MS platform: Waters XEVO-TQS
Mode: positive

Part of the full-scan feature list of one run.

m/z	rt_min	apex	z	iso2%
181.047	1.16	3.0e7	-	-
180.983	1.16	2.6e7	-	-
167.731	1.16	2.5e7	-	-
180.727	1.16	2.3e7	-	-
166.258	1.16	2.2e7	-	-
180.663	1.16	2.1e7	-	-
168.243	1.16	1.7e7	-	-
205.247	1.16	1.7e7	-	-
204.735	1.16	1.6e7	-	-
180.535	1.16	1.4e7	-	-
206.719	1.16	1.0e7	-	-
184.568	1.16	8.5e6	-	-
183.480	1.16	7.1e6	-	-
222.852	1.16	6.8e6	-	-
164.081	1.21	6.7e7	-	-
164.017	1.21	6.7e7	-	-
163.889	1.21	6.3e7	-	-
164.145	1.21	6.3e7	-	-
163.953	1.21	6.0e7	-	-
163.761	1.21	5.9e7	-	-
163.825	1.21	5.7e7	-	-
163.697	1.21	5.6e7	-	-
163.633	1.21	5.1e7	-	-
163.569	1.21	5.0e7	-	-
164.209	1.21	5.0e7	-	-
166.002	1.21	3.8e7	-	-
165.810	1.21	3.7e7	-	-
165.938	1.21	3.7e7	-	-
166.066	1.21	3.7e7	-	-
165.746	1.21	3.7e7	-	-
165.874	1.21	3.5e7	-	-
164.273	1.21	3.4e7	-	-
165.682	1.21	3.3e7	-	-
166.130	1.21	3.3e7	-	-
163.505	1.21	3.2e7	-	-
165.618	1.21	3.0e7	-	-
165.554	1.21	2.8e7	-	-
180.919	1.21	2.8e7	-	-
181.111	1.21	2.7e7	-	-
180.855	1.21	2.5e7	-	-
181.175	1.21	2.5e7	-	-
168.051	1.21	2.4e7	-	-
181.239	1.21	2.1e7	-	-
168.179	1.21	2.0e7	-	-
167.603	1.21	1.9e7	-	-
180.599	1.21	1.7e7	-	-
184.056	1.21	1.4e7	-	-
184.120	1.21	1.2e7	-	-
179.126	1.21	7.7e6	-	-
185.849	1.21	7.1e6	-	-
178.678	1.21	7.1e6	-	-
185.785	1.21	6.9e6	-	-
199.229	1.27	1.2e7	-	-
199.037	1.32	1.7e7	-	-
199.101	1.32	1.7e7	-	-
198.973	1.32	1.5e7	-	-
178.998	1.32	9.5e6	-	-
186.105	1.32	8.8e6	-	-
331.683	1.37	1.8e7	-	-
139.497	1.48	9.5e6	-	-
179.190	1.48	7.9e6	-	-
198.909	1.53	1.5e7	-	-
199.165	1.53	1.4e7	-	-
305.244	1.53	8.4e6	-	-
305.500	1.53	7.2e6	-	-
332.771	1.58	2.5e7	-	-
157.871	1.58	1.4e7	-	-
157.679	1.58	1.2e7	-	-
179.254	1.58	7.3e6	-	-
161.905	1.58	6.7e6	-	-
139.753	1.63	2.1e7	-	-
139.817	1.63	2.0e7	-	-
181.303	1.63	1.6e7	-	-
333.411	1.69	3.0e7	-	-
332.835	1.69	2.4e7	-	-
139.945	1.69	2.4e7	-	-
140.073	1.69	2.3e7	-	-
333.539	1.69	2.3e7	-	-
180.791	1.69	2.2e7	-	-
305.180	1.69	8.2e6	-	-
178.806	1.69	7.1e6	-	-
331.811	1.74	6.7e7	-	-
332.899	1.74	2.6e7	-	-
139.881	1.74	2.2e7	-	-
139.625	1.74	1.8e7	-	-
304.604	1.74	1.5e7	-	-
305.052	1.74	9.7e6	-	-
305.116	1.74	9.4e6	-	-
305.436	1.74	9.1e6	-	-
333.731	1.74	7.9e6	-	-
304.220	1.79	2.8e7	-	-
304.028	1.79	2.5e7	-	-
303.964	1.79	2.4e7	-	-
140.137	1.79	2.1e7	-	-
360.554	1.79	1.3e7	-	-
304.668	1.79	1.0e7	-	-
305.308	1.79	8.0e6	-	-
332.451	1.85	1.0e8	-	-
140.009	1.85	2.3e7	-	-
303.900	1.85	2.1e7	-	-
360.106	1.85	1.6e7	-	-
360.490	1.85	1.5e7	-	-
360.042	1.85	1.5e7	-	-
304.924	1.85	8.7e6	-	-
361.322	1.85	7.1e6	-	-
332.259	1.90	1.1e8	-	-
332.323	1.90	1.1e8	-	-
332.195	1.90	1.1e8	-	-
331.939	1.90	9.4e7	-	-
331.875	1.90	8.1e7	-	-
333.091	1.90	3.4e7	-	-
333.347	1.90	3.3e7	-	-
333.219	1.90	3.2e7	-	-
304.092	1.90	2.8e7	-	-
332.963	1.90	2.8e7	-	-
304.284	1.90	2.7e7	-	-
304.412	1.90	2.7e7	-	-
304.156	1.90	2.6e7	-	-
304.540	1.90	2.2e7	-	-
333.603	1.90	2.0e7	-	-
140.201	1.90	2.0e7	-	-
360.362	1.90	1.7e7	-	-
360.234	1.90	1.6e7	-	-
359.914	1.90	1.4e7	-	-
333.667	1.90	1.2e7	-	-
305.372	1.90	7.8e6	-	-
332.131	1.95	1.1e8	-	-
332.387	1.95	1.1e8	-	-
332.067	1.95	1.0e8	-	-
332.003	1.95	9.9e7	-	-
332.515	1.95	8.7e7	-	-
332.579	1.95	7.3e7	-	-
332.643	1.95	5.2e7	-	-
331.747	1.95	4.4e7	-	-
333.155	1.95	3.1e7	-	-
333.027	1.95	3.1e7	-	-
333.283	1.95	3.1e7	-	-
304.348	1.95	2.6e7	-	-
360.298	1.95	1.8e7	-	-
360.170	1.95	1.7e7	-	-
359.978	1.95	1.5e7	-	-
303.772	1.95	1.5e7	-	-
359.850	1.95	1.3e7	-	-
360.618	1.95	1.0e7	-	-
359.786	1.95	9.0e6	-	-
360.746	1.95	7.1e6	-	-
332.707	2.00	3.1e7	-	-
303.836	2.00	1.8e7	-	-
360.426	2.00	1.7e7	-	-
360.682	2.00	9.6e6	-	-
216.899	2.00	6.9e6	-	-
333.475	2.06	2.7e7	-	-
304.476	2.06	2.3e7	-	-
304.860	2.06	7.4e6	-	-
135.975	2.21	5.9e7	-	-
136.040	2.21	5.2e7	-	-
136.104	2.21	5.1e7	-	-
135.911	2.21	5.0e7	-	-
136.168	2.21	5.0e7	-	-
135.783	2.21	4.9e7	-	-
136.232	2.21	4.7e7	-	-
135.719	2.21	4.5e7	-	-
135.847	2.21	4.4e7	-	-
136.296	2.21	4.2e7	-	-
135.655	2.21	3.7e7	-	-
136.360	2.21	3.1e7	-	-
135.591	2.21	2.7e7	-	-
136.424	2.21	1.4e7	-	-
135.527	2.21	8.3e6	-	-
535.565	3.01	6.8e6	-	-
537.677	3.06	3.2e7	-	-
537.742	3.06	3.2e7	-	-
537.485	3.06	3.2e7	-	-
537.613	3.06	3.2e7	-	-
537.869	3.06	3.1e7	-	-
537.934	3.06	3.0e7	-	-
537.549	3.06	2.9e7	-	-
537.805	3.06	2.9e7	-	-
537.421	3.06	2.6e7	-	-
537.998	3.06	2.6e7	-	-
537.293	3.06	2.5e7	-	-
537.357	3.06	2.4e7	-	-
537.229	3.06	2.1e7	-	-
538.126	3.06	1.7e7	-	-
537.165	3.06	1.3e7	-	-
135.975	3.06	1.1e7	-	-
538.382	3.06	1.0e7	-	-
136.104	3.06	9.7e6	-	-
538.254	3.06	9.2e6	-	-
538.318	3.06	8.8e6	-	-
135.783	3.06	8.7e6	-	-
135.847	3.06	8.7e6	-	-
538.446	3.06	8.2e6	-	-
538.894	3.06	7.8e6	-	-
136.296	3.06	7.7e6	-	-
538.510	3.06	7.2e6	-	-
535.757	3.06	7.2e6	-	-
554.704	3.06	7.2e6	-	-
538.766	3.06	7.1e6	-	-
538.702	3.06	7.1e6	-	-
